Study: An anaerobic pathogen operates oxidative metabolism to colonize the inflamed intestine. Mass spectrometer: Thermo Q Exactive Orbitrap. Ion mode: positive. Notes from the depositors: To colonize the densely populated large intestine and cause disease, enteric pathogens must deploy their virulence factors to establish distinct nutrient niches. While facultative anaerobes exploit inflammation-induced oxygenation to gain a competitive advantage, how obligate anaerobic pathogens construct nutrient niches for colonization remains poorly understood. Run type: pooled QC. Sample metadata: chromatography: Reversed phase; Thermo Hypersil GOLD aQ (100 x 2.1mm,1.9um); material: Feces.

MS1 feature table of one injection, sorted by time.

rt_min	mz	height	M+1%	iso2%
9.94	311.146	2.0e6	15	3
9.94	289.165	1.9e6	-	-
9.95	306.191	1.6e6	17	3
9.96	521.806	1.4e6	59	-
9.97	477.305	4.5e6	52	-
9.97	534.055	1.3e6	-	-
9.97	533.804	1.1e6	78	-
9.97	83.061	9.3e5	-	-
9.97	711.403	9.1e5	109	-
9.97	520.311	7.6e5	52	-
9.98	459.129	1.5e6	24	4
9.99	206.081	7.1e5	14	-
10.02	118.086	2.1e6	-	-
10.02	293.042	8.0e5	18	-
10.02	445.233	7.8e5	29	6
10.02	587.829	1.0e6	64	-
10.07	493.273	7.6e5	27	4
10.08	83.061	7.2e5	-	-
10.09	586.312	1.4e6	82	-
10.10	118.086	2.0e6	-	-
10.10	83.061	8.3e5	-	-
10.11	901.412	1.0e6	47	20
10.12	895.949	7.6e5	91	-
10.16	608.825	8.7e5	65	-
10.17	689.373	9.2e5	103	-
10.18	118.086	2.0e6	-	-
10.18	549.321	1.8e6	29	6
10.19	83.061	8.8e5	-	-
10.22	118.086	2.0e6	-	-
10.23	437.171	8.8e5	26	5
10.24	234.149	3.7e6	15	1
10.25	118.086	2.3e6	-	-
10.25	396.171	1.9e6	-	-
10.25	519.114	1.5e6	28	6
10.25	83.061	1.1e6	-	-
10.28	609.251	8.4e5	34	10
10.28	324.217	1.2e6	19	-
10.31	118.086	2.0e6	-	-
10.35	616.819	8.7e5	79	-
10.35	83.061	8.4e5	-	-
10.37	83.061	8.3e5	-	-
10.39	659.369	8.8e5	99	-
10.41	516.299	6.7e5	37	12
10.42	763.399	1.5e6	47	-
10.42	610.920	9.1e5	-	-
10.43	763.649	1.4e6	4	-
10.43	763.148	8.9e5	49	-
10.43	611.121	7.9e5	-	-
10.45	83.061	9.9e5	-	-
10.48	118.086	2.0e6	-	-
10.49	471.281	7.2e5	23	-
10.51	642.277	1.7e6	35	7
10.51	671.699	6.9e5	88	-
10.52	245.138	1.4e6	13	-
10.52	209.117	7.4e5	11	-
10.52	754.402	6.6e5	135	-
10.52	267.120	3.3e6	15	-
10.52	262.165	3.2e6	12	2
10.53	171.149	1.2e6	13	-
10.53	368.043	6.7e5	20	-
10.54	118.086	2.1e6	-	-
10.54	642.869	1.6e6	74	-
10.54	349.179	7.5e5	24	5
10.55	548.344	6.5e5	32	8
10.57	118.086	2.1e6	-	-
10.58	271.060	2.1e6	17	2
10.58	611.267	1.2e6	35	7
10.59	788.430	1.3e6	45	12
10.62	118.086	2.2e6	-	-
10.62	489.606	9.2e5	76	-
10.62	532.294	8.3e5	27	-
10.62	733.906	6.5e5	87	-
10.62	83.061	9.0e5	-	-
10.64	260.149	1.8e6	13	1
10.68	987.483	7.5e5	89	-
10.68	83.061	8.6e5	-	-
10.70	371.161	6.8e5	18	-
10.71	118.086	2.1e6	-	-
10.71	349.179	1.7e6	16	4
10.71	83.061	8.6e5	-	-
10.71	255.065	9.2e5	16	-
10.74	486.321	6.8e5	26	6
10.78	118.086	2.2e6	-	-
10.78	965.161	1.7e6	156	-
10.79	724.373	2.7e6	49	-
10.79	724.122	1.8e6	138	-
10.79	325.151	1.1e6	17	-
10.79	83.061	1.0e6	-	-
10.79	664.828	7.5e5	78	-
10.80	740.655	1.1e6	58	-
10.80	443.218	7.1e5	31	5
10.80	740.404	7.1e5	126	-
10.81	118.086	2.1e6	-	-
10.84	118.086	2.0e6	-	-
10.84	651.360	1.4e6	-	-
10.86	695.379	8.5e5	31	-
10.88	118.086	2.1e6	-	-
10.91	260.149	1.1e6	13	-
10.91	675.392	7.9e5	33	8
10.91	265.105	6.9e5	18	-
10.93	118.086	2.2e6	-	-
10.95	83.061	9.5e5	-	-
10.97	613.283	1.0e6	32	13
11.01	319.165	1.4e6	18	2
11.04	118.086	2.5e6	-	-
11.05	789.451	6.7e5	45	-
11.06	118.086	2.6e6	-	-
11.06	83.061	1.2e6	-	-
11.06	106.086	7.9e5	-	-
11.06	278.050	6.6e5	-	-
11.06	531.105	4.9e6	32	8
11.07	90.526	7.6e5	-	-
11.08	277.047	4.0e6	-	-
11.08	549.320	1.1e6	27	-
11.09	118.086	2.6e6	-	-
11.10	218.211	7.4e5	21	-
11.11	441.202	3.7e6	25	-
11.11	262.165	1.5e6	13	-
11.11	614.266	8.8e5	-	-
11.12	531.310	2.4e6	29	-
11.12	616.222	1.5e6	35	10
11.12	594.240	1.2e6	30	-
11.13	628.293	1.1e6	46	-
11.14	606.317	6.7e5	38	-
11.18	433.173	8.9e5	-	-
11.19	85.085	6.7e5	-	-
11.20	711.704	2.0e6	114	-
11.21	489.307	9.4e5	30	-
11.21	198.149	7.4e5	11	-
11.22	260.149	1.4e6	14	-
11.22	216.159	7.8e5	12	-
11.24	613.283	1.0e6	33	11
11.26	349.258	1.3e6	17	3
11.26	434.181	9.9e5	20	4
11.28	287.055	1.1e6	18	-
11.29	440.249	8.1e5	21	4
11.32	118.086	2.4e6	-	-
11.32	425.580	7.7e5	72	-
11.32	612.372	4.3e6	69	-
11.33	533.326	1.1e6	28	9
11.35	643.293	9.4e5	35	12
11.35	85.085	6.7e5	-	-
11.36	442.164	4.1e6	21	3
11.36	464.146	1.8e6	26	4
11.36	664.828	2.2e6	77	-
11.38	990.954	2.2e6	97	-
11.38	660.972	8.2e5	106	-
11.38	486.322	6.4e5	35	8
11.40	118.086	2.3e6	-	-
11.42	740.430	1.2e6	81	-
11.42	903.379	1.0e6	61	21
11.44	463.184	3.4e6	28	-
11.44	118.086	2.5e6	-	-
11.48	319.165	1.2e6	20	-
11.48	307.058	7.8e5	20	-
11.54	475.123	9.4e5	26	-
11.56	349.258	2.1e6	21	-
11.57	516.299	9.0e5	-	-
11.58	944.959	2.1e6	95	-
11.58	153.317	7.9e5	-	-
11.58	936.948	6.6e5	72	-
11.58	498.288	5.2e6	33	7
11.58	596.256	2.7e6	29	9
11.58	919.419	1.5e6	100	-
11.58	83.061	1.4e6	-	-
11.59	618.238	3.0e6	30	12
11.59	927.933	1.9e6	102	-
11.59	70.032	7.5e5	-	-
11.59	632.785	7.4e5	62	-
11.59	462.267	7.0e5	-	-
11.60	118.086	1.7e6	-	-
11.60	617.283	6.9e5	21	-
11.60	936.446	6.6e5	-	-
11.60	544.300	7.6e5	54	-
11.62	650.390	9.8e5	112	-
11.63	85.085	7.5e5	-	-
11.64	480.278	1.9e6	32	-
11.64	90.526	7.5e5	-	-
11.65	403.102	1.2e6	22	-
11.65	118.086	2.1e6	-	-
11.67	825.508	1.3e6	43	13
11.67	83.061	1.3e6	-	-
11.68	523.283	1.0e6	-	-
11.69	627.337	1.0e6	21	-
11.69	321.181	2.0e6	18	2
11.69	627.738	1.8e6	-	-
11.69	627.537	1.6e6	-	-
11.69	784.170	1.5e6	64	-
11.69	627.938	1.1e6	-	-
11.69	783.919	1.1e6	146	-
11.70	118.086	2.3e6	-	-
11.70	523.116	1.1e6	72	-
11.70	522.949	7.4e5	-	-
11.74	309.087	1.7e6	19	2
11.78	232.097	6.7e5	15	-
11.79	362.217	8.8e5	17	-
11.81	585.397	7.3e5	34	5
11.82	945.505	7.8e5	57	22
11.85	118.086	2.3e6	-	-
11.87	480.278	3.7e6	26	4
11.87	538.281	1.3e6	32	5
11.87	498.288	1.0e6	35	-
11.87	319.211	7.7e5	23	-
11.87	1031.590	7.5e5	60	31
11.87	336.238	8.6e5	14	-
11.88	591.318	1.3e6	37	9
11.89	406.295	2.7e6	27	4
11.91	507.274	8.1e5	25	5
11.92	573.901	1.4e6	-	-
11.92	716.873	1.3e6	54	-
11.92	573.500	1.2e6	11	-
11.92	716.623	9.1e5	123	-
11.93	573.700	1.7e6	-	-
11.93	574.101	7.4e5	-	-
11.96	529.294	2.4e6	31	-
11.96	512.268	6.8e5	31	-
11.99	247.081	7.3e5	12	-
11.99	621.936	1.2e6	5	-
11.99	622.137	1.1e6	-	-
11.99	621.736	7.2e5	17	-
12.00	622.337	7.1e5	-	-
12.03	593.333	4.7e6	39	9
12.04	636.062	2.1e6	39	-
12.05	635.811	1.4e6	118	-
12.05	847.412	1.0e6	155	-
12.05	466.784	6.8e5	22	-
12.07	467.286	1.4e6	25	4
12.07	118.086	2.3e6	-	-
12.10	596.518	2.7e6	-	-
12.10	745.145	2.4e6	49	-
12.10	650.705	2.2e6	106	-
12.10	83.061	1.5e6	-	-
12.11	596.317	3.5e6	-	-
12.11	591.317	3.3e6	39	-
12.11	744.893	2.1e6	118	-
12.11	596.116	2.0e6	13	-
12.11	596.718	1.8e6	-	-
12.11	1048.617	1.6e6	-	-
12.11	873.967	9.7e5	65	-
12.11	874.218	9.1e5	53	-
12.11	1040.104	7.5e5	113	-
12.11	782.959	6.7e5	-	-
12.11	462.267	1.8e6	40	-
12.11	596.919	1.0e6	-	-
12.11	773.944	7.9e5	63	-
12.12	1049.620	9.7e5	-	-
12.12	133.329	8.7e5	-	-
12.12	575.336	8.4e5	-	-
12.12	114.619	7.6e5	-	-
12.13	536.325	1.7e6	-	-
12.13	782.457	8.8e5	66	-
12.13	305.232	8.4e5	-	-
12.13	587.286	2.3e6	43	-
12.14	538.281	3.4e6	32	-
12.14	554.246	7.4e5	-	-
12.14	471.354	8.2e5	27	-
12.17	589.303	1.8e6	37	-
12.22	363.195	1.8e6	17	4
12.26	589.302	4.4e6	37	-
12.27	118.086	2.1e6	-	-
12.28	496.304	6.7e5	28	4
12.28	685.833	6.6e5	69	-
12.30	336.253	9.5e5	21	-
12.30	325.155	6.5e5	23	-
12.32	559.816	1.1e6	64	-
12.32	406.295	8.3e5	24	-
12.34	532.294	2.1e6	28	6
12.34	549.321	1.0e6	31	7
12.34	492.234	7.8e5	26	4
12.37	363.195	1.4e6	16	6
12.37	200.165	6.7e5	-	-
12.44	118.086	2.3e6	-	-
12.44	804.714	2.2e6	128	-
12.44	496.273	9.9e5	27	-
12.46	536.265	1.2e6	29	4
12.51	643.864	7.0e5	72	-
12.52	273.076	1.8e6	18	-
12.52	118.086	2.2e6	-	-
12.52	695.378	1.7e6	36	10
12.55	397.179	4.1e6	22	4
12.55	419.161	1.4e6	21	3
12.55	267.116	1.2e6	14	5
12.56	489.307	2.5e6	30	5
12.57	966.088	1.3e6	101	-
12.57	644.394	6.6e5	121	-
12.58	517.331	1.1e6	29	7
12.59	118.086	2.1e6	-	-
12.60	442.316	2.0e6	27	5
12.62	547.305	1.7e6	32	5
12.63	118.086	2.3e6	-	-
12.63	392.218	8.7e5	23	7
12.64	496.273	1.9e6	31	3
12.64	531.310	4.8e6	29	-
12.64	514.284	1.9e6	30	4
12.64	486.322	8.0e5	33	7
12.65	450.296	7.0e5	27	-
12.70	344.280	2.4e6	22	3
12.71	212.165	6.6e5	14	-
12.71	118.086	2.2e6	-	-
12.71	230.175	1.0e6	14	-
12.74	450.296	8.7e5	27	5
12.77	426.194	7.8e5	24	-
12.78	118.086	2.2e6	-	-
12.80	83.061	1.4e6	-	-
12.81	118.086	2.7e6	-	-
12.82	106.086	6.9e5	-	-
12.82	293.042	6.7e5	20	-
12.84	671.610	6.8e5	-	-
12.84	106.086	7.1e5	-	-
12.85	83.061	1.1e6	-	-
12.86	344.279	2.0e6	21	-
12.86	83.061	1.3e6	-	-
12.87	630.298	9.5e5	31	12
12.91	486.322	6.6e5	31	6
12.93	517.331	8.5e5	31	-
12.95	118.086	2.4e6	-	-
12.95	216.196	2.0e6	13	-
12.96	452.312	7.5e5	28	4
12.99	959.521	1.2e6	57	19
13.00	331.081	4.8e6	17	3
13.00	118.086	2.4e6	-	-
13.01	546.310	2.1e6	30	5
13.01	563.336	1.9e6	30	5
13.04	367.209	6.6e5	20	-
13.05	514.284	1.4e6	42	10
13.05	536.265	9.1e5	31	-
13.06	452.312	7.8e5	23	5
13.07	494.257	1.1e6	33	3
13.08	118.086	2.4e6	-	-
13.13	118.086	2.6e6	-	-
13.14	498.288	5.0e6	30	-
13.14	480.278	3.3e6	27	5
13.14	538.281	1.9e6	30	7
13.14	1031.590	6.5e5	65	25
13.15	118.086	2.7e6	-	-
13.16	517.331	4.2e6	31	5
13.16	464.283	1.9e6	31	4
13.16	500.304	1.4e6	33	5
13.16	482.294	1.4e6	29	-
13.16	87.081	6.7e5	-	-
13.19	521.347	6.6e5	34	8
13.19	452.312	8.3e5	23	5
13.19	543.329	7.4e5	31	6
13.20	506.348	9.4e5	33	6
13.21	331.248	6.4e5	19	-
13.22	87.081	7.8e5	-	-
13.24	480.278	4.8e6	36	4
13.24	1048.617	3.2e6	60	-
13.24	462.267	2.7e6	29	-
13.24	536.325	1.9e6	15	-
13.24	83.061	1.6e6	-	-
13.24	191.164	1.0e6	12	-
13.24	133.329	9.1e5	-	-
13.24	554.246	8.7e5	35	-
13.25	538.281	3.3e6	35	5
13.25	74.096	7.9e5	-	-
13.25	513.300	7.2e5	38	-
13.26	80.050	7.8e5	-	-
13.27	118.086	2.6e6	-	-
13.32	407.203	7.2e5	20	9
13.38	326.232	6.6e5	17	-
13.40	87.081	6.6e5	-	-
13.40	311.221	3.2e6	20	3
13.40	392.300	1.7e6	22	3
13.40	329.232	1.4e6	18	-
13.40	293.211	1.3e6	20	-
13.41	118.086	2.6e6	-	-
13.43	529.294	7.3e5	31	-
13.47	118.086	2.5e6	-	-
13.52	87.081	6.7e5	-	-
13.53	515.315	1.1e6	31	-
13.54	482.293	2.3e6	30	4
13.54	464.283	8.6e5	31	4
13.54	205.143	1.2e6	12	-
13.54	222.170	6.8e5	10	-
13.55	500.249	2.6e6	26	6
13.57	87.081	7.0e5	-	-
13.57	537.320	6.6e5	27	-
13.58	315.253	4.2e6	21	3
13.58	355.263	1.8e6	28	-
13.58	994.522	1.4e6	51	25
13.58	957.505	1.4e6	50	19
13.58	487.342	1.3e6	28	-
13.58	74.096	7.9e5	-	-
13.58	90.526	7.1e5	-	-
13.58	297.242	5.0e6	21	2
13.58	350.290	3.2e6	26	3
13.58	279.232	2.6e6	19	2
13.58	413.266	1.1e6	-	-
13.58	391.284	9.7e5	23	-
13.58	838.534	9.1e5	45	15
13.59	426.321	2.6e6	26	6
13.60	378.321	2.5e6	19	3
13.60	562.304	7.9e5	34	-
13.60	83.061	1.6e6	-	-
13.60	134.081	6.8e5	-	-
13.60	80.050	6.8e5	-	-
13.61	83.061	1.4e6	-	-
13.63	87.081	6.5e5	-	-
13.63	289.248	2.8e6	14	2
